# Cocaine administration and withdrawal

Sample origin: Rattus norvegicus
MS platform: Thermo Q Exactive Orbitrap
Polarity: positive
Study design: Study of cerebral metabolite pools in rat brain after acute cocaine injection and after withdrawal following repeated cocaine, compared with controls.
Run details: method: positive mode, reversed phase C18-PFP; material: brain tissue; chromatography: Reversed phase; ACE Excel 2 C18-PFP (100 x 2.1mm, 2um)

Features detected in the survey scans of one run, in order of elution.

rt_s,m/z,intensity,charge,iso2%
283,506.3,3.6e4,-,-
283,507.2,2.8e4,-,-
283,612.5,8.0e4,-,-
283,613.6,6.9e4,-,-
283,607.1,5.8e4,-,-
283,601.5,4.9e4,-,-
283,614.7,4.7e4,-,-
283,115.2,4.4e4,-,-
283,605.8,3.5e4,-,-
283,620.7,8.9e4,-,-
283,614.2,6.0e4,-,-
283,615.8,4.9e4,-,-
283,261.2,4.8e4,-,-
283,522.1,3.8e4,-,-
283,617.2,3.6e4,-,-
283,503.2,3.4e4,-,-
283,597.9,3.4e4,-,-
283,269.7,3.4e4,-,-
283,513.6,3.3e4,-,-
283,316.2,3.3e4,-,-
283,408.3,2.8e4,-,-
283,514.6,2.6e4,-,-
283,92.4,2.5e4,-,-
284,630.4,1.2e5,1,-
284,638.2,6.1e4,-,-
284,270.3,4.8e4,-,-
284,793.2,3.9e4,-,-
284,529.0,3.8e4,-,-
284,521.4,3.4e4,-,-
284,619.0,3.3e4,-,-
284,629.5,7.4e4,-,-
284,534.9,6.1e4,-,-
284,634.6,4.0e4,-,-
284,528.3,3.4e4,-,-
284,524.7,3.2e4,-,-
284,517.5,3.1e4,-,-
284,903.4,2.9e4,-,-
284,525.3,2.8e4,-,-
284,260.0,2.6e4,-,-
284,526.4,2.5e4,-,-
285,648.0,7.8e4,1,-
285,542.9,7.6e4,1,-
285,549.6,5.0e4,-,-
285,538.4,4.2e4,1,-
285,532.3,3.4e4,-,-
285,541.5,3.1e4,-,-
285,629.0,3.1e4,-,-
285,260.4,3.0e4,-,-
285,805.4,2.7e4,-,-
285,208.6,5.0e4,-,-
285,647.3,4.8e4,-,-
285,656.2,4.8e4,-,-
285,550.9,4.7e4,-,-
285,548.3,3.5e4,-,-
285,655.4,3.1e4,-,-
286,557.0,4.6e4,-,-
286,657.3,4.6e4,-,-
286,558.1,3.5e4,-,-
286,535.3,2.7e4,-,-
286,566.8,2.6e4,-,-
286,401.4,7.0e4,-,-
286,395.3,6.8e4,-,-
286,379.2,5.3e4,1,-
286,554.3,4.6e4,-,-
286,571.5,4.0e4,-,-
286,665.3,3.3e4,-,-
286,559.9,3.3e4,-,-
286,561.7,3.2e4,1,-
286,555.5,2.7e4,-,-
286,664.3,2.7e4,-,-
286,666.7,2.6e4,-,-
287,579.2,4.4e4,-,-
287,564.5,4.3e4,-,-
287,425.9,3.4e4,1,-
287,212.2,2.6e4,-,-
287,580.1,2.9e4,-,-
287,580.9,2.8e4,-,-
287,586.3,2.7e4,-,-
287,244.2,1.1e5,1,-
287,228.2,6.1e4,-,-
288,229.2,2.7e4,-,-
288,338.0,2.6e4,1,-
289,255.4,4.3e4,-,-
289,893.1,3.3e4,-,-
289,422.4,3.1e4,1,-
289,94.2,3.0e4,-,-
289,447.4,2.8e4,-,-
290,956.1,4.3e4,-,-
290,409.2,3.0e4,-,-
290,928.8,9.6e4,-,-
290,926.4,9.0e4,-,-
290,922.8,7.6e4,1,-
290,912.4,6.5e4,-,-
290,982.4,6.5e4,-,-
290,941.5,6.4e4,1,-
290,897.8,6.0e4,-,-
290,852.2,5.0e4,-,-
290,882.2,3.9e4,-,-
290,846.6,2.7e4,-,-
291,961.2,9.2e4,-,-
